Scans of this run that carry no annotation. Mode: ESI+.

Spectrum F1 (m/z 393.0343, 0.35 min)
m/z 293.0184; i 6 | m/z 275.0067; i 26 | m/z 274.9790; i 4 | m/z 256.9951; i 5 | m/z 216.0188; i 4 | m/z 211.0111; i 12 | m/z 193.0017; i 66 | m/z 175.9910; i 4 | m/z 174.9911; i 100 | m/z 158.9760; i 4 | m/z 156.9810; i 89 | m/z 138.9723; i 10 | m/z 128.9856; i 7 | m/z 110.9766; i 4

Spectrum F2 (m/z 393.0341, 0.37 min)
m/z 293.0193; i 14 | m/z 292.9847; i 4 | m/z 275.0069; i 35 | m/z 216.0172; i 4 | m/z 211.0118; i 12 | m/z 194.0056; i 6 | m/z 193.0021; i 69 | m/z 176.9893; i 4 | m/z 174.9913; i 83 | m/z 172.9519; i 4 | m/z 157.9848; i 5 | m/z 156.9813; i 100 | m/z 138.9706; i 11 | m/z 110.9732; i 5

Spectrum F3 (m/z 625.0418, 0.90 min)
m/z 623.0309; i 18 | m/z 622.0287; i 100 | m/z 558.0173; i 4 | m/z 540.0054; i 14 | m/z 477.9906; i 5 | m/z 393.9708; i 3

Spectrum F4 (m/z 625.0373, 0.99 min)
m/z 623.0329; i 17 | m/z 622.0292; i 100 | m/z 558.0161; i 4 | m/z 540.0070; i 13 | m/z 477.9909; i 4

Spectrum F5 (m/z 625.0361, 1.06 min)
m/z 623.0311; i 18 | m/z 622.0287; i 100 | m/z 558.0181; i 4 | m/z 540.0064; i 12 | m/z 477.9909; i 4

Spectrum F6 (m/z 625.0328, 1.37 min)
m/z 623.0316; i 19 | m/z 622.0286; i 100 | m/z 558.0168; i 4 | m/z 540.0056; i 12 | m/z 477.9901; i 6 | m/z 393.9713; i 3

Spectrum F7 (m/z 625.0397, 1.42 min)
m/z 623.0319; i 19 | m/z 622.0289; i 100 | m/z 558.0165; i 4 | m/z 540.0060; i 13 | m/z 477.9884; i 5

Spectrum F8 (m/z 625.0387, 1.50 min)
m/z 623.0316; i 19 | m/z 622.0291; i 100 | m/z 558.0179; i 4 | m/z 540.0065; i 13 | m/z 477.9890; i 5

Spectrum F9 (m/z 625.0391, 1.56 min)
m/z 623.0317; i 18 | m/z 622.0288; i 100 | m/z 558.0175; i 4 | m/z 540.0054; i 14 | m/z 477.9895; i 5

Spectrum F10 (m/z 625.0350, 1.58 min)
m/z 623.0316; i 19 | m/z 622.0289; i 100 | m/z 558.0163; i 4 | m/z 540.0062; i 12 | m/z 477.9890; i 4

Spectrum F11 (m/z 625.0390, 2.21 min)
m/z 623.0329; i 19 | m/z 622.0291; i 100 | m/z 558.0175; i 4 | m/z 540.0069; i 12 | m/z 477.9902; i 5 | m/z 455.9873; i 3

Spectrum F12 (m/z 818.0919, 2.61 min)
m/z 644.0083; i 19 | m/z 534.8785; i 4 | m/z 198.0711; i 13 | m/z 197.0683; i 100

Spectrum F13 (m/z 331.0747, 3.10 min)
m/z 331.0739; i 9 | m/z 313.1020; i 10 | m/z 313.0634; i 17 | m/z 286.0725; i 15 | m/z 285.0688; i 100 | m/z 270.0467; i 5 | m/z 253.0942; i 5 | m/z 252.0874; i 34 | m/z 215.1286; i 3 | m/z 163.0342; i 14 | m/z 123.0798; i 4

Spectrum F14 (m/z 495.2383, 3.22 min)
m/z 495.2422; i 100 | m/z 438.2346; i 4 | m/z 437.2391; i 10 | m/z 437.1958; i 6

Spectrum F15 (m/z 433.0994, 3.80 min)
m/z 354.1412; i 8 | m/z 353.1436; i 16 | m/z 351.1263; i 20 | m/z 222.0762; i 13 | m/z 221.0742; i 100 | m/z 203.0645; i 27 | m/z 189.1033; i 10 | m/z 187.0899; i 5 | m/z 178.0546; i 5 | m/z 177.0497; i 10 | m/z 165.0494; i 9 | m/z 163.0341; i 5 | m/z 146.0878; i 4 | m/z 133.0773; i 12

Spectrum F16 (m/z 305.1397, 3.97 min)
m/z 305.1406; i 12 | m/z 288.1139; i 16 | m/z 262.1296; i 5 | m/z 261.1209; i 21 | m/z 260.1170; i 100 | m/z 246.1055; i 4 | m/z 244.0874; i 5 | m/z 233.1090; i 5 | m/z 164.0399; i 5 | m/z 163.0313; i 5 | m/z 133.0747; i 15 | m/z 84.9598; i 5

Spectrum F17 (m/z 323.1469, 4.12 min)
m/z 308.0828; i 8 | m/z 280.0925; i 3 | m/z 276.1183; i 3 | m/z 205.0435; i 5 | m/z 177.0487; i 5 | m/z 166.0482; i 4 | m/z 165.0481; i 100 | m/z 164.0420; i 9 | m/z 163.0323; i 9 | m/z 162.0549; i 18 | m/z 146.0591; i 7 | m/z 134.0601; i 16 | m/z 107.0711; i 4 | m/z 106.0657; i 39

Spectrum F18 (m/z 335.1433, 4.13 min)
m/z 335.1420; i 58 | m/z 318.1288; i 5 | m/z 317.1301; i 21 | m/z 299.1244; i 3 | m/z 290.1272; i 10 | m/z 277.1427; i 5 | m/z 260.1187; i 4 | m/z 203.0721; i 3 | m/z 167.0444; i 3 | m/z 166.0443; i 7 | m/z 165.0480; i 100 | m/z 164.0405; i 83 | m/z 163.0308; i 6 | m/z 133.0742; i 3

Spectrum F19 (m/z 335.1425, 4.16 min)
m/z 335.1435; i 34 | m/z 317.1284; i 16 | m/z 275.1245; i 4 | m/z 205.0813; i 4 | m/z 166.0448; i 5 | m/z 165.0482; i 100 | m/z 164.0399; i 60 | m/z 163.0311; i 8 | m/z 135.0823; i 3 | m/z 133.0760; i 5

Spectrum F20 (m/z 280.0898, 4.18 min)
m/z 280.0886; i 46 | m/z 260.1149; i 10 | m/z 259.1076; i 5 | m/z 247.1084; i 9 | m/z 165.0372; i 3 | m/z 164.0388; i 22 | m/z 163.0325; i 84 | m/z 148.0220; i 4 | m/z 136.0199; i 6 | m/z 118.0599; i 9 | m/z 117.0574; i 100

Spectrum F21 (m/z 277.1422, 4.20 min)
m/z 260.1171; i 13 | m/z 259.1131; i 4 | m/z 247.1094; i 8 | m/z 198.9340; i 4 | m/z 164.0398; i 23 | m/z 163.0326; i 100 | m/z 148.0236; i 4 | m/z 136.0238; i 13 | m/z 133.0753; i 4 | m/z 118.0636; i 5 | m/z 117.0570; i 92 | m/z 117.0312; i 3

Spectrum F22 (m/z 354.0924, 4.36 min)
m/z 308.0828; i 7 | m/z 294.0863; i 9 | m/z 293.0953; i 13 | m/z 292.0894; i 40 | m/z 290.0676; i 10 | m/z 276.0575; i 10 | m/z 259.1125; i 14 | m/z 233.1069; i 30 | m/z 221.0213; i 10 | m/z 189.0481; i 57 | m/z 165.0486; i 21 | m/z 164.0359; i 12 | m/z 163.0317; i 100 | m/z 131.0716; i 8

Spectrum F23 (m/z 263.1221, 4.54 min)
m/z 263.1202; i 17 | m/z 241.0588; i 4 | m/z 172.9952; i 4 | m/z 166.0516; i 8 | m/z 165.0468; i 64 | m/z 164.0409; i 100 | m/z 163.0352; i 4 | m/z 131.0027; i 5 | m/z 101.0617; i 3 | m/z 91.0557; i 3

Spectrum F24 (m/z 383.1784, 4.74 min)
m/z 316.0536; i 5 | m/z 201.1268; i 28 | m/z 173.0956; i 25 | m/z 167.0447; i 6 | m/z 166.0515; i 11 | m/z 165.0481; i 100 | m/z 163.0330; i 16 | m/z 145.0650; i 8

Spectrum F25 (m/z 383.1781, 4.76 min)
m/z 334.0640; i 14 | m/z 316.0501; i 21 | m/z 290.0748; i 27 | m/z 288.0585; i 15 | m/z 260.1187; i 12 | m/z 247.0882; i 13 | m/z 232.0982; i 14 | m/z 201.1268; i 30 | m/z 173.0960; i 24 | m/z 166.0507; i 13 | m/z 165.0487; i 100 | m/z 164.0373; i 20 | m/z 163.0324; i 94 | m/z 145.0664; i 11

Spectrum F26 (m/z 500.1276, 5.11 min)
m/z 500.1280; i 6 | m/z 497.2809; i 3 | m/z 293.1027; i 4 | m/z 292.0902; i 8 | m/z 260.1166; i 3 | m/z 237.1122; i 3 | m/z 191.0739; i 4 | m/z 177.0887; i 3 | m/z 174.0556; i 13 | m/z 166.0350; i 5 | m/z 165.0421; i 13 | m/z 164.0403; i 100 | m/z 137.0955; i 3 | m/z 132.0459; i 4

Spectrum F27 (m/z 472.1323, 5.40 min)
m/z 426.1225; i 10 | m/z 339.1026; i 4 | m/z 338.0962; i 17 | m/z 293.0941; i 8 | m/z 292.0917; i 44 | m/z 174.0547; i 6 | m/z 166.0495; i 4 | m/z 165.0468; i 32 | m/z 164.0407; i 100 | m/z 135.0784; i 4 | m/z 135.0424; i 4 | m/z 133.0757; i 5 | m/z 119.0834; i 3 | m/z 109.0982; i 5

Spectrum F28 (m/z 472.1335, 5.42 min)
m/z 472.1345; i 10 | m/z 427.1332; i 7 | m/z 426.1259; i 11 | m/z 338.0974; i 14 | m/z 293.0958; i 7 | m/z 292.0912; i 44 | m/z 174.0557; i 13 | m/z 165.0456; i 31 | m/z 164.0402; i 100 | m/z 163.0291; i 5 | m/z 146.0569; i 5 | m/z 130.0648; i 8 | m/z 123.0799; i 5 | m/z 123.0390; i 4

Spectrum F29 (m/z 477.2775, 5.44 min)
m/z 475.2634; i 14 | m/z 460.2654; i 9 | m/z 459.2643; i 29 | m/z 441.2643; i 16 | m/z 359.1786; i 10 | m/z 341.1698; i 11 | m/z 287.1554; i 19 | m/z 193.0840; i 7 | m/z 167.0428; i 16 | m/z 166.0488; i 19 | m/z 165.0474; i 100 | m/z 133.0784; i 11 | m/z 123.1177; i 7 | m/z 81.0711; i 7

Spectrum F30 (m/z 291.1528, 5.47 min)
m/z 291.1501; i 26 | m/z 166.0526; i 11 | m/z 165.0475; i 92 | m/z 164.0407; i 100 | m/z 163.0325; i 6 | m/z 139.0065; i 5 | m/z 131.0828; i 5 | m/z 91.0570; i 6 | m/z 79.0561; i 6

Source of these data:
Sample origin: Ceratotherium simum simum
Instrument: maXis
Preparation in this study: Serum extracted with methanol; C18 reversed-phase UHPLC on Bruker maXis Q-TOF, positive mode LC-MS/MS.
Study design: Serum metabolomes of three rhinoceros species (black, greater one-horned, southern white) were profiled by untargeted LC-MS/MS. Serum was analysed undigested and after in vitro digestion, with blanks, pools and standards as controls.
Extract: methanol
Material: serum
Treatment: digested
Dataset: SD Zoo - Rhino serum - 2020
Repository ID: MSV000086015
